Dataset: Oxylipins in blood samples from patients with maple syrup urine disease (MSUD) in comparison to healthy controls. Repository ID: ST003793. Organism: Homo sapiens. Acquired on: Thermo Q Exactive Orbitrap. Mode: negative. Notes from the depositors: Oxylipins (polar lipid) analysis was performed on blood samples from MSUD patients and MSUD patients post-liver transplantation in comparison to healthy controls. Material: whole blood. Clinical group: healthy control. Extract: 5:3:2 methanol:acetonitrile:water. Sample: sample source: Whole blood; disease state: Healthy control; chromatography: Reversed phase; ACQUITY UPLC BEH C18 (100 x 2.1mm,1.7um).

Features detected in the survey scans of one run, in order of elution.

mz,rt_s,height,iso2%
241.039,135,6.9e4,-
517.206,135,6.2e4,-
301.120,135,6.0e4,-
607.239,135,5.7e4,-
223.028,135,2.6e5,-
618.958,135,1.7e5,-
268.083,135,7.0e4,-
239.085,135,5.6e4,-
308.009,135,5.1e4,-
236.009,135,4.3e4,-
187.087,136,3.2e5,-
377.921,136,2.3e5,-
246.038,136,8.2e4,-
526.249,136,7.6e4,-
357.101,136,6.3e4,-
184.061,136,5.2e4,-
269.013,136,4.7e4,-
262.621,136,1.4e5,-
165.091,136,1.2e5,-
492.178,136,5.0e4,-
381.107,136,2.2e5,-
245.139,136,7.2e4,-
403.089,136,5.7e4,-
371.079,136,5.4e4,-
335.101,136,5.4e4,-
116.931,137,5.4e4,-
213.022,137,3.3e5,-
638.318,137,5.8e4,-
435.199,137,4.9e4,-
213.015,137,9.2e4,-
409.223,137,5.9e4,-
505.147,137,5.1e4,-
509.239,137,4.6e4,-
152.977,137,4.5e4,-
542.215,138,6.1e4,-
530.218,138,5.7e4,-
457.976,138,5.6e4,-
525.271,138,4.1e5,-
425.906,138,1.2e5,-
602.193,138,5.9e4,-
